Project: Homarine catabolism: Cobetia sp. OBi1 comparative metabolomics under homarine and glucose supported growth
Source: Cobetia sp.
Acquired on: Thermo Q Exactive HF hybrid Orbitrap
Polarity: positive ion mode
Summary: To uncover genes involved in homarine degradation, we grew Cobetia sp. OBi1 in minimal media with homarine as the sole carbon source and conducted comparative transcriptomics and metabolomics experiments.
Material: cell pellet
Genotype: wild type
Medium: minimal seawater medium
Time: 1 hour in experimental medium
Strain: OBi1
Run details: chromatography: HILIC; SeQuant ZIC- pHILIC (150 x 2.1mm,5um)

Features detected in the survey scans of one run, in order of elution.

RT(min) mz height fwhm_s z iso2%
10.46 272.970 4.1e4 39 - -
10.46 365.106 4.0e4 39 - -
10.46 167.154 4.0e4 62 - -
10.46 139.988 3.7e4 50 - -
10.46 149.013 3.6e4 46 - -
10.46 186.953 3.6e4 33 - -
10.46 184.046 3.4e4 12 - -
10.46 313.996 3.0e4 39 - -
10.46 176.092 2.9e4 24 - -
10.46 220.082 2.9e4 11 - -
10.46 200.968 2.5e4 20 - -
10.46 112.087 2.4e4 47 - -
10.46 208.935 2.3e4 25 - -
10.46 263.074 2.1e4 12 - -
10.46 158.081 2.1e4 16 - -
10.46 178.059 2.1e4 10 - -
10.46 118.123 1.9e4 57 - -
10.46 335.978 1.7e4 35 - -
10.46 188.948 1.7e4 19 - -
10.46 384.119 1.6e4 9 - -
10.46 294.952 1.5e4 35 - -
10.46 474.894 1.5e4 25 - -
10.46 129.102 1.5e4 49 - -
10.46 297.049 1.4e4 38 - -
10.46 324.077 1.2e4 20 - -
10.46 493.777 1.2e4 21 - -
10.46 288.290 1.1e4 48 - -
10.46 79.990 1.1e4 12 - -
10.46 181.029 9.5e3 12 - -
10.46 391.961 9.4e3 27 - -
10.46 145.097 8.9e3 37 - -
10.46 71.069 8.1e3 12 - -
10.46 222.950 8.0e3 14 - -
10.46 188.958 8.0e3 8 - -
10.48 179.056 2.9e4 11 - -
10.48 307.026 2.5e4 10 - -
10.48 181.015 2.5e4 30 - -
10.48 156.991 2.5e4 48 - -
10.48 396.916 1.2e4 14 - -
10.48 152.057 1.0e4 4 - -
10.48 392.288 9.6e3 39 - -
10.48 212.212 9.5e3 22 - -
10.48 156.150 9.1e3 36 - -
10.48 130.123 8.1e3 18 - -
10.48 250.941 8.0e3 9 - -
10.48 114.075 7.9e3 5 - -
10.48 256.264 7.8e3 7 - -
10.50 219.027 2.3e4 10 - -
10.50 164.971 1.4e4 32 - -
10.50 302.071 8.8e3 7 - -
10.50 147.977 7.9e3 14 - -
10.50 137.107 7.9e3 8 - -
10.50 85.040 7.7e3 6 - -
10.51 178.986 5.6e4 46 - -
10.51 281.030 4.8e4 9 - -
10.51 244.079 4.1e4 11 - -
10.51 177.087 3.4e4 14 - -
10.51 165.051 3.4e4 12 - -
10.51 261.121 3.1e4 37 - -
10.51 385.003 3.0e4 10 - -
10.51 140.057 2.6e4 36 - -
10.51 194.997 2.5e4 28 - -
10.51 429.016 1.7e4 37 - -
10.51 283.040 1.5e4 7 - -
10.51 141.983 1.5e4 28 - -
10.51 316.188 1.1e4 34 - -
10.51 216.067 1.0e4 9 - -
10.51 217.089 1.0e4 17 - -
10.51 306.030 9.3e3 7 - -
10.51 201.038 8.8e3 4 - -
10.51 113.079 8.6e3 40 - -
10.51 164.136 8.4e3 17 - -
10.51 156.138 8.0e3 18 - -
10.53 198.097 3.9e4 11 - -
10.53 100.087 2.3e4 50 - -
10.53 158.071 1.8e4 14 - -
10.53 132.077 1.7e4 50 - -
10.53 123.092 1.4e4 46 - -
10.53 140.037 9.7e3 24 - -
10.55 241.029 8.6e4 6 - -
10.55 283.090 6.9e4 10 - -
10.55 180.982 2.0e4 39 - -
10.55 257.003 1.9e4 5 - -
10.55 151.012 1.7e4 45 - -
10.55 421.093 1.3e4 4 - -
10.55 183.010 1.2e4 34 - -
10.55 179.064 1.1e4 51 - -
10.55 186.185 1.0e4 15 - -
10.55 107.045 9.5e3 10 - -
10.56 60.058 6.0e4 15 - -
10.56 94.042 2.6e4 15 - -
10.56 306.166 2.5e4 10 - -
10.56 209.013 2.5e4 31 - -
10.56 400.999 2.2e4 7 - -
10.56 323.021 2.1e4 5 - -
10.56 288.069 1.9e4 4 - -
10.56 329.025 1.5e4 6 - -
10.56 399.110 1.3e4 19 - -
10.56 670.254 1.2e4 7 - -
10.56 164.092 1.2e4 13 - -
10.56 285.051 1.2e4 5 - -
10.56 244.118 1.0e4 6 - -
10.56 87.064 8.8e3 8 - -
10.56 188.128 8.2e3 16 - -
10.58 313.051 7.5e4 7 - -
10.58 509.110 3.4e4 5 - -
10.58 93.045 3.4e4 21 - -
10.58 112.051 2.5e4 55 - -
10.58 487.128 2.2e4 5 - -
10.58 96.064 1.8e4 50 - -
10.58 319.161 1.8e4 9 - -
10.58 146.092 1.3e4 52 - -
10.58 248.077 1.3e4 8 - -
10.58 270.118 8.4e3 4 - -
10.60 502.157 7.9e4 8 1 -
10.60 126.066 1.4e4 33 - -
10.60 452.980 1.2e4 6 - -
10.60 171.186 9.6e3 9 - -
10.60 152.057 8.7e3 5 - -
10.61 144.077 4.7e4 20 - -
10.61 82.053 1.8e4 19 - -
10.61 63.064 1.7e4 25 - -
10.61 142.032 8.6e3 6 - -
10.63 132.066 5.0e4 10 - -
10.63 637.125 4.0e4 16 1 -
10.63 147.055 3.2e4 47 - -
10.63 180.044 2.6e4 45 - -
10.63 73.040 2.2e4 56 - -
10.63 272.143 2.1e4 26 - -
10.63 168.032 2.1e4 9 - -
10.63 396.043 1.4e4 5 - -
10.63 328.187 1.4e4 7 - -
10.63 247.129 1.0e4 4 - -
10.63 116.144 9.0e3 8 - -
10.64 147.984 4.5e4 58 - -
10.64 114.055 3.8e4 19 - -
10.64 827.215 2.8e4 8 - -
10.64 110.060 1.6e4 28 - -
10.64 185.042 1.2e4 6 - -
10.64 266.087 1.1e4 8 - -
10.64 228.232 9.9e3 46 - -
10.64 68.050 8.8e3 9 - -
10.64 107.090 8.8e3 8 - -
10.64 252.939 8.4e3 9 - -
10.66 372.150 8.5e4 9 - -
10.66 330.139 7.1e4 8 - -
10.66 495.113 5.0e4 9 - -
10.66 340.035 4.5e4 10 - -
10.66 115.087 2.8e4 67 - -
10.66 436.112 2.7e4 10 - -
10.66 490.157 2.3e4 5 - -
10.66 303.137 1.7e4 7 - -
10.66 178.071 1.5e4 8 - -
10.66 99.092 1.5e4 49 - -
10.66 383.400 1.5e4 7 - -
10.66 275.278 1.2e4 36 - -
10.66 108.057 1.2e4 24 - -
10.66 456.027 9.5e3 31 - -
10.66 397.974 8.6e3 6 - -
10.67 399.161 6.2e4 7 - -
10.67 241.155 2.4e4 20 - -
10.67 125.082 2.1e4 33 - -
10.67 145.979 2.0e4 44 - -
10.67 396.395 1.6e4 50 - -
10.67 420.332 1.5e4 29 - -
10.67 174.113 1.1e4 48 - -
10.69 228.196 8.4e4 65 1 -
10.69 114.075 1.9e4 6 - -
10.69 170.118 1.5e4 52 - -
10.69 73.085 1.4e4 26 - -
10.69 120.091 1.3e4 29 - -
10.69 140.126 1.2e4 29 - -
10.71 71.050 2.7e4 14 - -
10.71 562.179 1.7e4 6 - -
10.71 139.050 1.7e4 51 - -
10.72 204.087 8.6e4 13 - -
10.72 332.083 3.9e4 11 - -
10.72 98.060 3.2e4 14 - -
10.72 184.181 2.9e4 56 - -
10.72 81.034 2.8e4 10 - -
10.72 148.060 2.3e4 24 - -
10.72 124.061 2.1e4 6 - -
10.72 87.045 1.4e4 7 - -
10.72 115.095 1.4e4 27 - -
10.74 107.034 4.5e4 9 - -
10.74 95.086 2.3e4 14 - -
10.74 390.088 2.2e4 8 - -
10.74 222.097 1.8e4 6 - -
10.75 99.044 5.2e4 13 - -
10.75 69.034 5.0e4 11 - -
10.75 143.154 3.8e4 62 - -
10.77 102.075 5.7e4 12 - -
10.77 260.053 4.4e4 8 - -
10.77 179.074 4.1e4 10 - -
10.77 126.055 3.5e4 5 - -
10.77 289.121 3.1e4 12 - -
10.77 146.910 2.9e4 7 - -
10.77 93.041 2.6e4 15 - -
10.78 388.145 5.4e4 6 - -
10.78 147.208 4.6e4 11 - -
10.81 112.040 6.3e4 12 - -
10.81 95.013 3.9e4 12 - -
10.81 290.269 3.8e4 69 - -
10.83 146.613 8.8e4 6 - -
10.83 147.541 8.6e4 5 - -
10.83 274.274 8.1e4 44 - -
10.83 252.144 7.7e4 64 - -
10.83 162.009 7.0e4 10 - -
10.83 129.665 5.6e4 7 - -
10.83 82.066 5.1e4 12 - -
10.83 130.437 3.8e4 10 - -
10.83 582.133 3.2e4 5 - -
10.83 413.987 2.8e4 45 - -
10.84 291.138 4.3e4 16 - -
10.84 397.057 4.2e4 7 - -
10.84 228.069 3.3e4 39 - -
10.84 129.940 2.5e4 9 - -
10.86 88.051 4.0e4 66 - -
10.86 87.056 3.7e4 7 - -
10.86 86.049 3.4e4 15 - -
10.87 223.097 6.0e4 64 - -
10.87 85.042 5.7e4 10 - -
10.87 149.077 4.7e4 10 - -
10.87 391.284 4.4e4 24 - -
10.87 85.052 2.7e4 11 - -
10.98 131.118 8.1e4 98 - -
11.00 136.087 7.8e4 20 - -
11.03 605.416 7.3e4 16 - -
11.03 61.048 5.5e4 55 - -
11.04 82.029 4.6e4 12 - -
11.07 411.989 8.8e4 26 - -
11.10 122.097 7.5e4 5 - -
11.12 60.067 3.9e4 7 - -
11.15 268.085 5.6e4 9 - -
11.15 139.988 3.8e4 13 - -
11.16 355.935 7.6e4 25 - -
11.16 150.013 4.0e4 6 - -
11.16 292.072 3.8e4 7 - -
11.16 112.072 3.7e4 5 - -
11.16 101.108 2.9e4 5 - -
11.18 203.053 8.3e4 7 - -
11.18 194.118 6.8e4 164 - -
11.18 178.987 5.0e4 11 - -
11.20 88.040 6.0e4 9 - -
11.20 120.081 4.5e4 10 - -
11.20 234.035 4.0e4 6 - -
11.20 180.044 3.4e4 10 - -
11.20 354.099 3.3e4 9 - -
11.20 62.982 2.8e4 6 - -
11.21 127.087 1.7e4 6 - -
11.21 109.076 1.7e4 8 - -
11.23 377.056 7.9e4 16 - -
11.23 190.050 4.2e4 9 - -
11.23 365.105 3.7e4 15 - -
11.23 73.040 2.0e4 13 - -
11.24 94.042 1.9e4 6 - -
11.24 312.041 1.8e4 7 - -
11.24 82.053 1.8e4 4 - -
11.24 111.075 1.5e4 4 - -
11.26 123.056 8.5e4 28 - -
11.26 228.027 7.3e4 7 - -
11.26 127.073 6.1e4 149 - -
11.26 172.116 3.7e4 9 - -
11.26 341.103 3.5e4 12 - -
11.26 140.082 2.9e4 6 - -
11.26 135.076 2.9e4 7 - -
11.26 259.148 2.7e4 8 - -
11.26 313.144 2.5e4 15 - -
11.26 419.996 1.8e4 7 - -
11.26 396.395 1.3e4 5 - -
11.28 294.040 8.8e4 8 - -
11.28 260.027 8.7e4 10 - -
11.28 239.139 7.7e4 22 - -
11.28 144.066 7.4e4 5 - -
11.28 132.102 6.3e4 71 - -
11.28 338.342 5.5e4 102 - -
11.28 112.051 5.1e4 4 - -
11.28 166.086 5.1e4 11 - -
11.28 98.080 4.2e4 8 - -
11.28 316.023 4.2e4 7 - -
11.28 112.087 3.6e4 11 - -
11.28 141.000 3.3e4 13 - -
11.28 122.071 2.9e4 12 - -
11.28 92.071 2.9e4 13 - -
11.28 91.051 2.8e4 10 - -
11.28 157.170 2.5e4 5 - -
11.28 246.243 2.3e4 5 - -
11.29 337.124 8.0e4 7 - -
11.29 453.101 7.9e4 8 - -
11.29 157.080 6.3e4 11 - -
11.29 254.019 5.1e4 14 - -
11.29 339.077 4.5e4 12 - -
11.29 407.081 3.3e4 9 - -
11.29 545.095 2.4e4 7 - -
11.29 269.035 2.3e4 4 - -
11.29 343.296 1.8e4 8 - -
11.31 252.144 2.9e4 12 - -
11.31 459.077 2.7e4 13 - -
11.31 250.051 2.2e4 7 - -
11.32 98.985 6.0e4 13 - -
11.32 413.988 3.5e4 18 - -
11.32 456.027 1.9e4 10 - -
11.34 89.080 5.3e4 147 - -
11.34 106.053 2.1e4 5 - -
11.35 475.084 2.7e4 7 - -
11.37 140.011 3.6e4 7 - -
11.37 94.046 3.3e4 14 - -
11.37 127.050 2.8e4 11 - -
11.38 304.015 5.7e4 17 - -
11.40 325.997 4.2e4 10 - -
11.40 93.041 2.5e4 15 - -
11.40 91.042 1.8e4 6 - -
11.41 296.117 5.2e4 21 - -
11.43 147.929 7.0e4 14 - -
11.43 148.526 5.9e4 17 - -
11.43 359.148 5.8e4 17 - -
11.43 251.009 4.6e4 10 - -
11.43 112.040 3.6e4 14 - -
11.43 594.400 3.3e4 20 - -
11.43 211.057 3.2e4 11 - -
11.43 79.042 3.1e4 9 - -
11.44 662.747 4.1e4 11 - -
11.44 93.022 3.9e4 34 - -
11.44 105.045 3.8e4 24 - -
11.46 252.083 5.8e4 10 - -
11.46 103.052 3.7e4 10 - -
11.46 290.269 3.6e4 19 - -
11.47 299.056 7.5e4 14 - -
11.47 227.048 5.0e4 17 - -
11.47 503.220 4.4e4 10 - -
11.50 300.048 7.9e4 19 - -
11.50 132.077 5.8e4 7 - -
11.50 117.066 5.0e4 8 - -
11.50 105.068 5.0e4 9 - -
11.50 351.034 4.1e4 15 - -
11.50 455.123 3.9e4 14 - -
11.50 127.087 3.7e4 7 - -
11.50 389.203 3.3e4 8 - -
11.50 89.035 3.1e4 11 - -
11.52 88.051 4.0e4 146 - -
11.54 84.058 5.0e4 6 - -
11.54 96.056 3.4e4 12 - -
11.54 736.273 3.0e4 6 - -
11.54 129.103 2.4e4 8 - -
11.55 501.214 7.3e4 11 - -
11.55 371.187 5.8e4 15 - -
11.55 459.077 2.5e4 9 - -
11.55 464.137 2.3e4 5 - -
11.57 317.096 6.0e4 12 - -
11.57 143.101 3.4e4 37 - -
11.57 580.195 2.6e4 7 - -
11.57 285.119 1.4e4 15 - -
11.58 379.150 5.0e4 11 - -
11.58 361.060 2.3e4 7 - -
11.58 308.091 2.2e4 16 - -
11.60 731.302 2.8e4 7 - -
11.60 179.064 2.3e4 19 - -
11.60 133.059 2.2e4 8 - -
11.60 329.194 1.5e4 5 - -
11.61 339.078 4.7e4 9 - -
11.61 546.181 3.8e4 7 - -
11.61 336.009 2.2e4 7 - -
11.61 392.116 2.1e4 8 - -
11.61 117.103 2.1e4 86 - -
11.61 339.346 1.4e4 403 - -
11.63 249.054 3.3e4 9 - -
11.63 354.051 1.9e4 4 - -
11.63 207.998 1.7e4 18 - -
11.63 244.191 1.4e4 8 - -
11.63 375.139 1.4e4 7 - -
11.63 353.056 1.3e4 7 - -
11.63 123.092 1.3e4 68 - -
11.63 115.095 1.1e4 12 - -
11.65 134.093 4.1e4 31 - -
11.65 596.221 3.4e4 7 - -
11.65 588.234 2.8e4 9 - -
11.65 323.145 1.8e4 10 - -
11.65 209.013 1.8e4 53 - -
11.65 131.163 1.4e4 65 - -
11.65 312.024 1.3e4 8 - -
11.65 420.023 1.2e4 12 - -
11.66 258.038 7.7e4 10 - -
11.66 141.074 4.0e4 4 - -
11.66 278.135 3.6e4 11 - -
11.66 384.207 2.9e4 8 - -
11.66 264.046 2.6e4 8 - -
11.66 131.082 1.7e4 22 - -
11.66 227.042 1.7e4 12 - -
11.66 281.134 1.6e4 4 - -
11.66 230.248 1.5e4 23 - -
11.66 133.134 1.4e4 50 - -
11.66 290.937 1.3e4 9 - -
11.66 141.139 9.0e3 13 - -
11.68 92.071 3.2e4 134 - -
11.68 396.395 1.3e4 12 - -
11.68 212.959 1.1e4 11 - -
11.69 384.115 4.4e4 11 - -
11.69 98.061 3.6e4 28 - -
11.69 461.138 2.5e4 8 - -
11.69 394.146 1.2e4 8 - -
